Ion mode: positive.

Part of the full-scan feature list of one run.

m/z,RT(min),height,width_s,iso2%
231.910,0.04,4.1e3,16,-
230.889,0.05,3.7e3,2,-
275.987,0.07,3.0e3,14,-
271.916,0.09,3.4e3,3,-
208.944,0.11,2.6e3,16,-
357.082,0.15,3.4e3,14,-
357.086,0.15,3.3e3,2,-
177.955,0.16,3.1e3,3,-
271.920,0.17,3.6e3,3,-
230.889,0.18,3.2e3,2,-
220.169,0.18,3.1e3,7,-
232.930,0.21,6.7e3,13,-
263.928,0.22,2.7e3,3,-
230.893,0.22,3.1e3,2,-
220.172,0.23,3.1e3,4,-
204.050,0.25,3.4e3,3,-
147.991,0.25,2.8e3,13,-
325.919,0.25,2.6e3,3,-
230.889,0.26,4.5e3,5,-
100.957,0.26,3.4e3,2,-
115.964,0.26,2.9e3,2,-
98.962,0.27,7.3e3,2,-
156.990,0.27,5.0e3,1,-
297.117,0.27,3.1e3,1,-
203.223,0.28,8.9e3,3,-
295.123,0.28,4.7e3,2,-
255.000,0.29,3.9e3,2,-
236.992,0.29,2.6e3,2,-
146.166,0.29,3.4e3,2,-
275.990,0.30,4.9e3,3,-
129.138,0.30,3.9e3,2,-
341.103,0.30,3.7e3,2,-
169.047,0.31,1.7e4,2,-
112.087,0.31,1.3e4,1,-
146.031,0.31,1.1e4,2,-
244.002,0.31,1.1e4,2,-
223.990,0.31,1.1e4,1,-
151.036,0.31,1.0e4,2,15
204.049,0.31,1.0e4,2,-
239.969,0.31,1.0e4,2,-
82.014,0.31,8.1e3,2,-
198.941,0.31,7.8e3,2,-
100.548,0.31,6.3e3,2,-
262.010,0.31,5.6e3,1,-
124.041,0.31,5.0e3,2,-
125.039,0.31,4.5e3,2,-
186.037,0.31,4.0e3,2,-
126.998,0.31,3.6e3,1,-
168.566,0.31,2.9e3,2,-
292.982,0.31,2.6e3,2,-
177.572,0.31,2.5e3,2,-
323.093,0.31,4.2e3,1,-
216.953,0.31,3.2e3,2,-
174.137,0.31,2.9e3,1,-
225.991,0.31,2.5e3,2,-
147.113,0.32,1.4e4,1,-
424.898,0.32,8.8e3,2,-
404.997,0.32,7.4e3,1,-
356.911,0.32,3.9e3,2,-
492.886,0.32,3.6e3,1,-
178.060,0.32,2.6e3,2,-
223.026,0.33,1.8e4,1,-
359.003,0.33,1.4e4,1,-
440.871,0.33,1.2e4,1,-
456.847,0.33,1.1e4,2,-
562.967,0.33,1.0e4,1,-
327.056,0.33,9.4e3,1,-
524.837,0.33,8.0e3,2,-
508.862,0.33,7.4e3,1,-
660.811,0.33,6.6e3,1,-
200.042,0.33,6.4e3,2,-
592.825,0.33,6.2e3,1,-
472.824,0.33,5.7e3,2,-
644.838,0.33,5.7e3,1,-
728.799,0.33,5.5e3,1,-
540.812,0.33,5.5e3,2,-
676.785,0.33,5.4e3,1,-
576.851,0.33,5.1e3,1,-
322.870,0.33,4.6e3,2,-
608.799,0.33,4.4e3,1,-
372.885,0.33,4.4e3,1,-
566.894,0.33,4.3e3,1,-
812.765,0.33,4.0e3,1,-
306.895,0.33,3.9e3,1,-
712.826,0.33,3.8e3,1,-
744.773,0.33,3.8e3,1,-
796.792,0.33,3.7e3,1,-
388.859,0.33,3.6e3,2,-
634.883,0.33,2.6e3,1,-
850.730,0.33,1.8e4,1,-
782.742,0.33,1.8e4,1,-
802.808,0.33,1.7e4,1,-
106.950,0.33,1.6e4,1,-
918.714,0.33,1.6e4,1,-
714.753,0.33,1.5e4,1,-
336.845,0.33,1.4e4,2,-
970.732,0.33,1.3e4,1,-
650.855,0.33,1.3e4,1,-
430.917,0.33,1.3e4,1,-
986.704,0.33,1.3e4,1,-
216.017,0.33,1.2e4,2,-
616.817,0.33,1.1e4,1,-
718.846,0.33,1.1e4,1,-
548.829,0.33,1.1e4,1,-
632.790,0.33,9.6e3,1,-
564.801,0.33,8.9e3,1,-
768.766,0.33,8.2e3,1,-
310.915,0.33,8.2e3,1,-
700.778,0.33,7.7e3,1,-
684.802,0.33,7.6e3,1,-
786.832,0.33,5.5e3,1,-
938.782,0.33,5.3e3,1,-
448.890,0.33,4.5e3,1,-
344.862,0.33,4.4e3,1,-
498.905,0.33,4.3e3,1,-
988.705,0.33,3.9e3,1,-
668.830,0.33,3.8e3,1,-
944.724,0.33,3.3e3,1,-
888.768,0.33,3.2e3,1,-
380.905,0.33,2.6e3,1,-
251.032,0.34,1.5e4,1,-
231.991,0.34,6.1e3,1,-
387.009,0.34,5.1e3,1,-
648.764,0.34,5.1e3,1,-
239.921,0.34,1.8e4,1,-
201.934,0.35,1.5e4,1,-
196.878,0.35,1.3e4,2,-
180.904,0.35,1.2e4,2,-
212.852,0.35,4.9e3,2,-
245.955,0.35,4.7e3,1,-
203.933,0.35,3.3e3,2,-
169.058,0.35,1.8e4,1,-
169.987,0.35,1.4e4,1,-
433.218,0.35,1.3e4,2,-
151.048,0.35,1.3e4,1,-
156.077,0.35,9.8e3,1,-
298.069,0.35,9.6e3,1,-
185.960,0.35,8.2e3,2,-
110.071,0.35,6.3e3,1,-
164.931,0.35,5.6e3,2,-
344.035,0.35,5.5e3,2,-
229.982,0.35,5.3e3,1,-
349.942,0.35,4.0e3,1,-
304.162,0.35,3.9e3,2,-
162.957,0.35,3.8e3,1,-
445.091,0.35,3.2e3,1,-
189.136,0.35,3.1e3,1,-
468.923,0.35,2.9e3,1,-
139.533,0.35,2.8e3,1,-
374.103,0.35,2.8e3,1,-
84.044,0.36,1.8e4,2,-
147.078,0.36,1.4e4,1,-
265.023,0.36,1.1e4,2,-
152.033,0.36,1.1e4,1,-
298.996,0.36,9.7e3,2,-
320.978,0.36,9.1e3,2,-
290.967,0.36,9.1e3,2,-
192.025,0.36,9.0e3,2,-
305.003,0.36,6.7e3,2,-
366.074,0.36,6.2e3,2,-
380.706,0.36,5.1e3,2,-
290.149,0.36,4.4e3,1,-
760.405,0.36,4.4e3,1,-
137.071,0.36,3.9e3,2,-
336.951,0.36,3.3e3,2,-
467.977,0.36,3.2e3,1,-
365.916,0.36,2.5e3,1,-
314.041,0.36,2.5e3,2,-
381.082,0.36,1.7e4,2,-
241.032,0.36,1.3e4,2,-
257.007,0.36,1.1e4,2,-
268.982,0.36,6.0e3,2,-
102.055,0.36,5.5e3,2,-
195.003,0.36,5.2e3,2,-
159.078,0.36,3.8e3,1,-
489.123,0.36,3.7e3,2,-
410.925,0.36,2.7e3,2,-
283.985,0.36,2.7e3,7,-
313.032,0.36,2.5e3,2,-
382.070,0.37,4.1e3,2,-
332.994,0.37,4.1e3,6,-
334.041,0.37,2.5e3,3,-
129.067,0.37,1.4e4,2,-
170.034,0.37,1.1e4,2,-
663.096,0.37,3.5e3,2,-
647.118,0.37,3.2e3,2,-
471.066,0.38,5.9e3,2,-
154.060,0.38,5.6e3,2,-
249.989,0.38,3.4e3,2,-
115.051,0.38,3.2e3,2,-
641.104,0.38,3.2e3,2,-
198.021,0.38,3.2e3,2,-
509.017,0.38,2.9e3,2,-
503.008,0.38,2.5e3,2,-
116.071,0.38,1.1e4,2,-
298.055,0.38,8.9e3,2,-
369.252,0.38,4.4e3,2,-
308.094,0.38,3.3e3,2,-
228.978,0.38,2.8e3,2,-
803.158,0.38,2.8e3,2,-
